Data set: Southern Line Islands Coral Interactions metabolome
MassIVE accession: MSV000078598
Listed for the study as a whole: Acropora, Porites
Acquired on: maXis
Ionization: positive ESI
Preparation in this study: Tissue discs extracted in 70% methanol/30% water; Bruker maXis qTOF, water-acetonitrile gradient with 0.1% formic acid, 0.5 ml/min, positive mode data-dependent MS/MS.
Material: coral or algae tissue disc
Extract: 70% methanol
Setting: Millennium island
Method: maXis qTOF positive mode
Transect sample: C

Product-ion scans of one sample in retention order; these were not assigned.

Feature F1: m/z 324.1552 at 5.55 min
66.889 (100); 97.104 (75); 126.029 (98); 131.033 (75); 137.128 (73); 196.064 (75); 203.165 (81); 206.052 (84); 210.150 (73); 256.056 (81)

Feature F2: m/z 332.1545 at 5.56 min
123.114 (87); 135.078 (75); 146.069 (79); 184.030 (74); 214.181 (80); 215.021 (75); 215.899 (82); 223.119 (79); 248.953 (100); 318.910 (92)

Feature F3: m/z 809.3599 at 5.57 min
245.230 (21); 280.262 (28); 350.039 (82); 368.042 (58); 370.867 (22); 399.216 (23); 512.091 (100); 530.094 (36); 791.346 (28); 809.359 (35)

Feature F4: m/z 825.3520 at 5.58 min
322.986 (36); 366.037 (100); 384.043 (42); 437.196 (52); 438.195 (39); 546.102 (52); 602.249 (40); 645.304 (32); 663.299 (51); 664.292 (42)

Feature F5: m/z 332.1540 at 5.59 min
162.958 (69); 164.054 (68); 172.949 (100); 194.105 (67); 232.961 (69); 266.992 (71); 278.246 (68); 298.983 (76); 299.018 (89); 321.906 (71)

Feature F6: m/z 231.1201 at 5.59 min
98.064 (62); 121.108 (74); 123.085 (50); 129.070 (56); 130.075 (50); 133.089 (56); 160.109 (53); 188.065 (100); 199.027 (59); 201.944 (51)

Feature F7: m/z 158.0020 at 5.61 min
106.989 (55); 109.024 (35); 127.051 (40); 128.051 (71); 129.065 (44); 133.981 (100)

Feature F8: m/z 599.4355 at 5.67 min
115.079 (48); 117.090 (100); 175.133 (57); 177.109 (47); 210.094 (50); 233.178 (50); 287.147 (46); 442.262 (49); 476.937 (48); 592.966 (49)

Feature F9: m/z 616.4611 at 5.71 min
117.093 (26); 199.000 (27); 241.090 (29); 331.174 (27); 376.956 (27); 437.189 (100); 501.824 (30); 513.352 (27); 533.156 (34); 579.354 (27)

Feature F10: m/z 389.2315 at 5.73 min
109.027 (55); 135.080 (55); 136.920 (100); 149.022 (51); 157.012 (55); 221.170 (57); 237.105 (55); 261.956 (76); 290.798 (52); 387.240 (76)

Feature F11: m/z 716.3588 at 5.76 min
115.077 (57); 259.243 (100); 276.268 (53); 277.275 (70); 336.192 (48); 413.263 (56); 437.194 (52); 544.070 (58); 590.338 (49); 623.738 (52)

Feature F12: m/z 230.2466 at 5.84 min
118.967 (10); 133.096 (14); 160.026 (12); 160.075 (11); 180.090 (12); 188.069 (100); 191.034 (12); 200.941 (14); 203.093 (26); 204.091 (12)

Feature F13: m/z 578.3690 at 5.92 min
166.080 (31); 229.068 (35); 294.270 (33); 311.031 (36); 313.147 (33); 377.219 (31); 392.287 (41); 419.387 (32); 560.362 (38); 578.363 (100)

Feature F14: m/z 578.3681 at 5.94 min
132.106 (39); 164.920 (73); 241.090 (41); 241.177 (39); 277.149 (45); 289.077 (39); 289.138 (48); 328.951 (39); 420.244 (41); 578.364 (100)

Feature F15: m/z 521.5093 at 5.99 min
177.114 (41); 179.074 (43); 201.147 (50); 307.167 (46); 352.107 (42); 424.473 (66); 432.490 (41); 498.495 (100); 507.498 (43); 519.305 (67)

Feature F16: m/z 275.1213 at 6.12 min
105.022 (42); 111.016 (45); 123.021 (43); 128.065 (45); 131.003 (100); 139.078 (43); 156.034 (86); 235.130 (48); 267.031 (50); 271.791 (40)

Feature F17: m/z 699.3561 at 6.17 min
127.112 (9); 175.112 (9); 215.144 (7); 295.274 (8); 571.905 (8); 587.956 (8); 615.830 (7); 640.395 (9); 686.255 (9); 699.356 (100)

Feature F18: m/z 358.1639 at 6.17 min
125.132 (28); 127.049 (30); 142.993 (31); 156.036 (59); 228.060 (29); 275.042 (35); 277.134 (44); 293.051 (55); 311.070 (41); 358.163 (100)

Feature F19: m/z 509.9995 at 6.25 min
163.145 (84); 182.056 (71); 245.146 (71); 305.147 (79); 316.056 (100); 335.116 (92); 407.225 (74); 418.275 (74); 427.702 (74); 507.321 (92)

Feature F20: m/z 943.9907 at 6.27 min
107.965 (48); 200.961 (46); 274.917 (45); 321.054 (46); 365.289 (46); 366.282 (45); 478.329 (51); 663.485 (61); 841.857 (48); 943.995 (100)

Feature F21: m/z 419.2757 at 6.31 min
104.975 (49); 117.094 (51); 125.094 (50); 134.070 (50); 151.076 (49); 179.045 (100); 191.073 (48); 197.053 (52); 305.210 (53); 322.957 (48)

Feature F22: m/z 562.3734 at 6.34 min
104.104 (59); 132.099 (20); 198.119 (17); 232.008 (16); 237.074 (16); 296.860 (16); 349.200 (43); 371.135 (21); 507.249 (17); 562.373 (100)

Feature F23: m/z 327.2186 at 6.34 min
111.047 (14); 125.059 (20); 135.112 (20); 137.058 (100); 151.075 (15); 157.097 (14); 165.094 (13); 179.037 (17); 182.995 (16); 297.141 (14)

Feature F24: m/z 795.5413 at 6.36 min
253.153 (17); 438.820 (14); 459.172 (17); 495.137 (14); 500.180 (15); 669.991 (16); 682.734 (15); 731.034 (15); 735.324 (14); 795.541 (100)

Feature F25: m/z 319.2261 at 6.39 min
105.067 (100); 119.047 (59); 125.094 (57); 149.031 (75); 156.083 (61); 175.117 (58); 222.186 (75); 229.062 (58); 261.084 (67); 309.068 (57)

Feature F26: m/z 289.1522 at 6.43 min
104.104 (93); 133.090 (90); 140.110 (90); 144.094 (93); 146.095 (93); 180.045 (95); 184.070 (85); 215.073 (90); 249.183 (90); 287.201 (100)

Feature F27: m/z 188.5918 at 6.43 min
100.958 (54); 120.995 (57); 121.042 (53); 123.959 (50); 138.064 (50); 142.985 (52); 143.049 (55); 148.060 (60); 165.082 (100); 168.076 (56)

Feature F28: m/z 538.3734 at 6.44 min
61.038 (27); 104.106 (70); 132.101 (66); 147.113 (43); 161.095 (31); 305.168 (40); 480.468 (28); 494.251 (27); 510.358 (27); 538.371 (100)

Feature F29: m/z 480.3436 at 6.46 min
92.964 (29); 104.107 (100); 105.110 (22); 194.194 (24); 209.068 (25); 215.130 (26); 263.029 (24); 405.976 (23); 424.276 (23); 434.130 (25)

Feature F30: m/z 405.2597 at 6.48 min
124.041 (58); 133.066 (51); 134.071 (100); 147.113 (51); 182.997 (58); 193.084 (48); 242.913 (48); 263.123 (93); 286.174 (49); 387.248 (67)

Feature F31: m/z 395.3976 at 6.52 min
137.032 (39); 137.062 (39); 140.143 (100); 147.076 (39); 157.104 (45); 184.114 (43); 205.153 (59); 258.959 (48); 296.288 (45); 333.297 (41)

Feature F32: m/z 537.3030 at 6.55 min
104.108 (23); 109.103 (10); 119.086 (9); 135.043 (10); 225.916 (9); 262.259 (10); 289.157 (16); 318.658 (9); 361.287 (9); 537.301 (100)

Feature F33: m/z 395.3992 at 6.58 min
124.087 (30); 131.046 (25); 140.141 (100); 141.156 (22); 144.089 (23); 149.133 (30); 201.128 (23); 222.934 (23); 308.036 (22); 330.877 (25)

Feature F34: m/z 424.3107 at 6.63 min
126.031 (100); 164.044 (63); 242.281 (53); 316.268 (38); 349.262 (40); 376.282 (34); 388.282 (72); 389.285 (43); 404.289 (48); 406.296 (54)

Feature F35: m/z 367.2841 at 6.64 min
119.087 (48); 133.099 (60); 145.094 (66); 156.083 (45); 161.101 (42); 173.169 (50); 179.141 (65); 279.107 (44); 349.268 (65); 365.263 (100)

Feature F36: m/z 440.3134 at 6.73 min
98.980 (8); 126.051 (7); 155.008 (8); 173.019 (9); 266.282 (100); 267.288 (29); 284.292 (20); 364.260 (12); 420.296 (11); 438.294 (8)

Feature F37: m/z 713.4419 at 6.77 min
104.108 (100); 277.152 (51); 348.253 (56); 363.216 (51); 390.283 (51); 504.340 (60); 505.355 (61); 506.799 (54); 578.703 (54); 667.269 (51)

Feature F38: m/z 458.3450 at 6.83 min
103.057 (17); 104.108 (35); 145.099 (17); 230.139 (58); 231.139 (24); 286.200 (100); 287.206 (37); 342.259 (25); 343.263 (50); 344.272 (17)

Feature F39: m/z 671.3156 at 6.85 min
104.106 (15); 265.009 (31); 283.017 (58); 335.251 (14); 375.254 (14); 377.263 (16); 491.253 (27); 509.257 (14); 653.318 (17); 671.318 (100)

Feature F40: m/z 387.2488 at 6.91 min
91.057 (61); 159.983 (67); 167.110 (66); 189.163 (68); 208.039 (63); 215.079 (63); 277.347 (66); 287.137 (82); 295.145 (62); 385.299 (100)

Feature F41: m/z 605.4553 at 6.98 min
135.114 (53); 209.132 (52); 225.160 (100); 239.079 (50); 241.201 (55); 263.165 (50); 271.322 (67); 283.118 (52); 286.308 (50); 327.303 (56)

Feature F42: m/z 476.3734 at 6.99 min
109.101 (54); 135.084 (54); 135.117 (75); 144.101 (97); 189.163 (66); 314.204 (63); 333.202 (72); 368.178 (76); 431.249 (58); 476.373 (100)

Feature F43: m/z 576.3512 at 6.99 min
236.124 (25); 270.315 (22); 293.048 (24); 293.170 (26); 385.239 (22); 389.299 (20); 498.320 (44); 558.339 (23); 559.335 (23); 576.354 (100)

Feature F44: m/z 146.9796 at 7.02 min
119.062 (100); 132.025 (33); 133.077 (45); 133.956 (65); 142.018 (41)

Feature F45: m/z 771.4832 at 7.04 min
119.086 (17); 123.043 (16); 177.106 (16); 333.217 (18); 373.237 (26); 385.153 (17); 419.178 (25); 433.181 (19); 435.255 (16); 771.486 (100)

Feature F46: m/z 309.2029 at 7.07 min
91.053 (86); 107.048 (100); 119.015 (93); 125.003 (89); 136.049 (95); 141.031 (86); 161.100 (95); 171.010 (86); 175.099 (96); 233.131 (91)

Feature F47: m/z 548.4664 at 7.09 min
239.089 (5); 244.132 (16); 270.314 (100); 271.318 (35); 280.116 (5); 293.176 (6); 310.087 (6); 318.261 (5); 425.203 (5); 546.341 (6)

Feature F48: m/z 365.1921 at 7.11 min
91.051 (38); 107.080 (32); 108.091 (43); 135.117 (42); 153.055 (100); 171.066 (66); 290.208 (35); 295.162 (32); 303.197 (39); 305.179 (32)

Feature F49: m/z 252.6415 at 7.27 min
118.918 (36); 136.929 (100); 140.927 (26); 143.038 (26); 147.057 (30); 154.940 (81); 176.961 (26); 189.042 (38); 195.091 (27); 243.087 (28)

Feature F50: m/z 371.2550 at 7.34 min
68.022 (56); 97.065 (52); 119.019 (49); 136.993 (47); 155.105 (100); 176.101 (48); 203.029 (49); 251.159 (53); 295.111 (49); 315.160 (50)

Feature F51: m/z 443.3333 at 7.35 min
113.064 (11); 165.087 (19); 181.118 (26); 197.134 (12); 229.122 (12); 246.172 (12); 248.096 (11); 269.113 (13); 393.032 (11); 443.335 (100)

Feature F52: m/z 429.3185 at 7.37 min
132.992 (7); 136.934 (7); 167.040 (8); 176.969 (8); 186.109 (7); 198.004 (7); 208.953 (8); 373.247 (7); 411.251 (7); 429.318 (100)

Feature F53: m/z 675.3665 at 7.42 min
275.164 (15); 347.258 (15); 349.177 (100); 350.182 (29); 376.249 (16); 389.252 (25); 392.322 (19); 399.251 (19); 404.286 (14); 673.158 (14)

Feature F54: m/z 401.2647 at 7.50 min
112.122 (12); 131.088 (20); 133.099 (17); 157.087 (14); 163.151 (13); 201.074 (13); 215.181 (19); 227.180 (19); 312.294 (15); 399.306 (100)

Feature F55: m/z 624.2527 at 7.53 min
125.117 (98); 155.005 (75); 251.244 (72); 267.281 (59); 278.282 (79); 290.209 (56); 293.310 (94); 357.238 (93); 420.204 (94); 592.214 (100)

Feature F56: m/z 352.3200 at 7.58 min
107.085 (53); 109.099 (56); 121.066 (52); 121.095 (100); 123.116 (50); 136.108 (56); 145.104 (49); 163.079 (59); 175.147 (66); 183.105 (48)

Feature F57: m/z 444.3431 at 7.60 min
115.057 (8); 115.074 (9); 116.106 (9); 206.103 (9); 253.109 (9); 311.286 (9); 333.192 (9); 385.290 (9); 441.238 (10); 444.342 (100)

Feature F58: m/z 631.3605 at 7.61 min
109.101 (78); 159.118 (85); 237.163 (84); 277.175 (100); 279.146 (67); 281.132 (78); 291.127 (71); 302.204 (80); 336.283 (67); 631.364 (74)

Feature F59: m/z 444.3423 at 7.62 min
100.088 (12); 109.099 (10); 113.095 (10); 137.142 (11); 175.054 (10); 185.122 (10); 215.185 (10); 275.128 (11); 438.233 (11); 444.344 (100)

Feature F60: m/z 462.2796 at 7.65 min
95.087 (66); 133.096 (79); 139.118 (57); 180.174 (62); 190.119 (85); 209.116 (100); 343.193 (88); 402.247 (84); 402.271 (72); 462.277 (69)

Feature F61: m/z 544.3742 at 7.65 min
124.077 (30); 204.044 (53); 254.736 (30); 260.060 (29); 267.158 (39); 287.192 (32); 451.494 (30); 485.301 (100); 486.309 (30); 544.368 (80)

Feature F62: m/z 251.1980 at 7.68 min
107.086 (45); 108.021 (100); 109.101 (52); 121.968 (40); 131.087 (49); 138.022 (41); 151.113 (46); 165.019 (37); 195.094 (84); 210.100 (40)

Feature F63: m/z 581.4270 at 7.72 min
156.100 (15); 174.111 (33); 175.122 (9); 222.121 (10); 233.155 (10); 254.080 (12); 302.207 (100); 303.211 (25); 304.211 (14); 564.381 (11)

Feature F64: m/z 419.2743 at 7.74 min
107.088 (41); 167.156 (40); 263.714 (41); 267.138 (41); 285.175 (46); 306.216 (40); 387.253 (54); 401.276 (41); 417.302 (69); 419.276 (100)

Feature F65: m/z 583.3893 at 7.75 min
136.106 (12); 240.179 (13); 244.162 (13); 259.113 (13); 302.199 (19); 303.218 (23); 334.169 (13); 501.374 (19); 580.388 (26); 583.392 (100)

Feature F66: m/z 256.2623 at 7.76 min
87.949 (27); 95.086 (28); 97.061 (39); 111.119 (29); 140.141 (27); 144.137 (30); 146.915 (28); 163.151 (35); 209.100 (30); 256.260 (100)

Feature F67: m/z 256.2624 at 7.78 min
100.076 (58); 102.090 (46); 103.095 (28); 107.086 (43); 117.107 (29); 158.148 (29); 163.113 (31); 192.219 (33); 219.082 (27); 256.262 (100)

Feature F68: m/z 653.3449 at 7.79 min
137.130 (43); 214.073 (43); 295.162 (41); 443.268 (46); 575.315 (76); 576.313 (54); 635.340 (43); 651.230 (53); 651.439 (63); 653.337 (100)

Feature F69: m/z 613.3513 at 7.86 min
112.128 (94); 137.100 (82); 213.096 (78); 225.158 (100); 233.098 (84); 290.147 (78); 298.911 (78); 497.926 (81); 611.343 (97); 611.378 (82)

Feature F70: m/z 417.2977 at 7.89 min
121.080 (66); 137.095 (59); 170.095 (58); 247.129 (57); 263.782 (78); 307.146 (57); 308.131 (57); 313.202 (100); 383.312 (65); 415.279 (72)

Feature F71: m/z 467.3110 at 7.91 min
98.986 (18); 140.994 (100); 163.148 (29); 185.122 (19); 197.022 (36); 237.138 (18); 251.128 (19); 276.166 (21); 335.200 (23); 414.340 (21)

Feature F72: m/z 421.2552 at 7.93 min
137.130 (41); 153.053 (43); 179.114 (56); 195.099 (43); 196.107 (70); 209.117 (44); 309.125 (67); 419.204 (58); 419.272 (84); 421.249 (100)

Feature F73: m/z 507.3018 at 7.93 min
144.964 (36); 162.976 (70); 179.073 (44); 197.081 (84); 251.115 (46); 293.015 (36); 426.318 (58); 429.270 (35); 489.293 (51); 505.333 (100)

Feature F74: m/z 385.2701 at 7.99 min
107.081 (48); 122.028 (52); 141.053 (66); 147.115 (82); 153.055 (45); 181.049 (77); 196.093 (49); 296.324 (65); 343.193 (100); 361.200 (82)

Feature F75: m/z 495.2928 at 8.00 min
165.053 (25); 167.070 (30); 183.064 (36); 185.076 (44); 241.142 (34); 381.147 (25); 435.265 (36); 493.283 (76); 493.354 (25); 495.293 (100)

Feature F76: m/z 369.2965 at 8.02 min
123.112 (22); 131.094 (21); 165.019 (21); 172.951 (23); 173.019 (22); 180.192 (24); 191.141 (22); 327.216 (33); 343.161 (26); 369.297 (100)

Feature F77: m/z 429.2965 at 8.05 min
109.102 (42); 161.088 (38); 183.102 (39); 197.042 (43); 198.032 (50); 304.168 (39); 339.288 (100); 343.186 (53); 427.315 (49); 427.352 (38)

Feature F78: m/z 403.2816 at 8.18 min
109.058 (47); 133.103 (50); 149.131 (68); 363.292 (60); 385.273 (100); 386.258 (54); 401.131 (48); 401.237 (56); 401.251 (65); 401.306 (79)

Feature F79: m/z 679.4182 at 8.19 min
66.902 (35); 143.085 (33); 163.077 (31); 184.071 (44); 237.132 (31); 249.128 (32); 375.222 (58); 376.361 (36); 676.454 (43); 679.416 (100)

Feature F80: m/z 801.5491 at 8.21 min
227.125 (5); 401.276 (4); 403.283 (15); 404.276 (6); 418.293 (7); 421.256 (100); 422.258 (32); 423.227 (24); 423.258 (11); 424.225 (11)

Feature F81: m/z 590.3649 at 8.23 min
184.097 (24); 234.145 (27); 277.180 (32); 280.147 (29); 302.137 (25); 335.222 (27); 421.175 (27); 470.325 (30); 530.346 (47); 590.365 (100)

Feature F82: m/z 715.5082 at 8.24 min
335.218 (35); 336.224 (14); 339.285 (20); 401.242 (61); 402.240 (20); 403.278 (100); 404.285 (42); 405.272 (14); 421.250 (19); 715.517 (18)

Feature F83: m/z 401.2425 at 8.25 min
125.057 (38); 153.055 (56); 176.987 (49); 223.098 (42); 292.910 (34); 307.223 (42); 317.235 (100); 335.213 (54); 373.255 (51); 399.218 (34)

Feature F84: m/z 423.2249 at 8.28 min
98.984 (9); 101.062 (7); 136.044 (8); 155.011 (13); 236.122 (7); 267.233 (8); 313.154 (7); 331.287 (8); 361.251 (8); 423.223 (100)

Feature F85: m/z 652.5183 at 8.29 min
335.219 (100); 336.222 (30); 337.226 (13); 339.018 (4); 339.284 (43); 340.282 (11)

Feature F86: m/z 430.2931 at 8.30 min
123.048 (33); 143.109 (36); 149.055 (33); 151.101 (34); 312.325 (64); 313.324 (33); 318.164 (95); 373.313 (37); 428.342 (59); 430.289 (100)

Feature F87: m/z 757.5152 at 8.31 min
155.008 (100); 225.261 (22); 379.264 (96); 380.266 (25); 401.226 (26); 421.252 (29); 454.259 (22); 515.343 (23); 517.351 (22); 518.320 (22)

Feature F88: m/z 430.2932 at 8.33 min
133.121 (21); 134.980 (27); 147.115 (24); 173.093 (23); 232.090 (20); 312.323 (53); 318.169 (100); 345.196 (21); 428.346 (20); 430.291 (87)

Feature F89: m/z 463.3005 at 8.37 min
351.173 (51); 401.302 (29); 416.356 (23); 417.200 (25); 435.219 (26); 453.228 (46); 461.209 (26); 461.279 (25); 461.357 (35); 463.301 (100)

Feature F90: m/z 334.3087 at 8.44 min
60.072 (25); 95.084 (40); 109.027 (25); 135.114 (36); 159.114 (25); 179.138 (40); 279.204 (26); 296.192 (33); 331.211 (39); 332.332 (100)

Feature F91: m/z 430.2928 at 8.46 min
109.101 (11); 167.071 (8); 244.089 (8); 318.164 (79); 319.167 (11); 320.170 (8); 374.220 (8); 427.337 (16); 428.348 (10); 430.291 (100)

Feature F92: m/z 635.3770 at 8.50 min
123.081 (21); 236.159 (21); 251.091 (24); 314.206 (22); 377.245 (40); 559.418 (27); 575.358 (46); 632.415 (52); 633.417 (36); 635.380 (100)

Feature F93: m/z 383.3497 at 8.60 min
109.099 (100); 110.102 (49); 117.069 (48); 121.104 (35); 128.983 (28); 140.089 (32); 147.115 (46); 151.071 (30); 239.122 (29); 295.213 (26)

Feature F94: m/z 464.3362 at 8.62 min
171.114 (34); 191.105 (49); 236.159 (47); 250.146 (100); 291.168 (44); 294.175 (39); 341.202 (33); 453.219 (48); 461.790 (34); 464.331 (42)

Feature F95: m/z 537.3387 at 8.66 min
134.036 (42); 153.163 (37); 195.059 (39); 213.071 (81); 286.305 (53); 423.203 (44); 477.327 (65); 496.289 (39); 535.320 (100); 537.336 (87)

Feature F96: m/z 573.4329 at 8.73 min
233.231 (18); 255.216 (19); 305.206 (19); 363.252 (18); 429.362 (25); 444.303 (20); 462.316 (18); 571.393 (39); 571.422 (24); 573.434 (100)

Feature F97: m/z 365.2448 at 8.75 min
90.027 (50); 121.101 (99); 149.026 (100); 149.100 (62); 151.032 (53); 240.268 (51); 256.259 (95); 259.129 (51); 287.154 (57); 323.218 (48)

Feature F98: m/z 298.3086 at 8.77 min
82.081 (31); 95.085 (41); 105.067 (26); 111.117 (25); 116.105 (54); 129.110 (31); 185.120 (31); 256.261 (74); 257.266 (28); 298.309 (100)

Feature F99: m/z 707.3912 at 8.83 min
117.089 (63); 341.140 (51); 346.161 (72); 364.171 (64); 373.307 (44); 421.260 (46); 667.644 (50); 703.589 (54); 705.464 (48); 707.385 (100)

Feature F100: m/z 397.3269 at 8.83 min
131.070 (16); 133.100 (18); 143.038 (21); 149.087 (20); 181.085 (18); 240.272 (19); 244.909 (18); 356.303 (19); 377.284 (20); 397.324 (100)

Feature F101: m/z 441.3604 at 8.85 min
97.102 (20); 123.119 (17); 175.152 (17); 181.051 (27); 207.173 (17); 219.102 (16); 231.208 (16); 235.170 (24); 299.111 (17); 441.364 (100)

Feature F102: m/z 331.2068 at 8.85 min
123.076 (42); 135.115 (49); 142.070 (46); 163.143 (60); 172.112 (47); 213.073 (47); 285.147 (53); 307.111 (47); 329.190 (46); 331.208 (100)

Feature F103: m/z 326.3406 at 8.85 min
109.066 (47); 120.066 (50); 123.094 (52); 163.153 (43); 184.127 (38); 185.095 (49); 187.085 (40); 189.138 (57); 256.301 (49); 257.259 (100)

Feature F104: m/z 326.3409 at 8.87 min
93.074 (39); 100.072 (31); 107.084 (31); 108.918 (31); 137.067 (42); 145.099 (45); 151.106 (40); 225.243 (36); 256.263 (100); 310.153 (38)

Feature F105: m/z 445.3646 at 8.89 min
107.084 (7); 108.089 (7); 113.063 (9); 189.053 (7); 193.084 (8); 263.123 (7); 428.249 (7); 443.344 (23); 443.377 (12); 445.365 (100)

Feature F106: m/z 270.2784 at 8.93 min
95.083 (100); 105.069 (74); 107.086 (68); 129.069 (67); 135.075 (61); 137.132 (80); 141.069 (64); 154.071 (61); 191.089 (62); 252.271 (62)

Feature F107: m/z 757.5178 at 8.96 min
173.116 (46); 302.217 (48); 332.229 (55); 358.206 (49); 358.309 (63); 360.742 (49); 401.346 (48); 463.320 (48); 739.594 (47); 757.524 (100)

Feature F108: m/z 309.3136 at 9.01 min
95.085 (82); 98.973 (80); 111.117 (74); 145.109 (82); 149.077 (80); 161.060 (74); 219.265 (92); 251.128 (100); 290.235 (79); 307.230 (77)

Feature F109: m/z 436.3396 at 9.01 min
135.115 (57); 137.097 (100); 165.048 (49); 178.114 (54); 217.157 (78); 220.165 (61); 253.873 (50); 263.157 (75); 298.093 (50); 399.255 (50)

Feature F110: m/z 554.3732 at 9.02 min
133.088 (65); 166.095 (31); 197.077 (30); 210.068 (28); 236.133 (55); 239.055 (40); 241.070 (67); 551.343 (70); 552.362 (62); 554.370 (100)

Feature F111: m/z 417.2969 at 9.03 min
109.105 (44); 111.087 (50); 138.134 (44); 167.004 (44); 190.166 (66); 309.106 (46); 313.203 (45); 385.266 (99); 415.277 (70); 417.294 (100)

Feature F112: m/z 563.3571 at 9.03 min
179.069 (24); 197.078 (34); 391.210 (16); 451.230 (15); 503.242 (13); 503.333 (19); 532.236 (12); 560.394 (18); 561.394 (21); 563.358 (100)

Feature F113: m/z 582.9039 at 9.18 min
151.147 (64); 179.114 (64); 195.147 (67); 238.124 (65); 242.922 (100); 253.068 (99); 265.180 (70); 310.922 (65); 579.355 (69); 580.331 (67)

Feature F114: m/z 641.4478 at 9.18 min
262.139 (19); 280.155 (63); 293.172 (17); 298.164 (31); 320.151 (17); 335.188 (24); 477.318 (100); 478.316 (28); 586.413 (23); 641.442 (73)

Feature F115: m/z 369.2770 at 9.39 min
114.090 (89); 127.037 (70); 129.051 (63); 129.071 (100); 165.093 (63); 185.111 (73); 198.091 (79); 229.080 (65); 275.065 (73); 324.318 (67)

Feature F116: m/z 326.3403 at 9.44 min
98.097 (16); 109.102 (32); 115.036 (14); 155.068 (15); 211.102 (18); 282.310 (14); 284.184 (14); 284.295 (100); 285.297 (22); 324.325 (26)

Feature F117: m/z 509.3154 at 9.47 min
123.116 (4); 133.090 (3); 165.089 (3); 371.190 (3); 393.202 (3); 413.887 (3); 423.234 (4); 507.323 (9); 507.393 (3); 509.316 (100)

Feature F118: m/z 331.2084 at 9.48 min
109.062 (20); 119.085 (26); 153.126 (20); 193.042 (19); 213.105 (20); 249.138 (18); 311.164 (19); 313.218 (20); 329.194 (42); 331.207 (100)
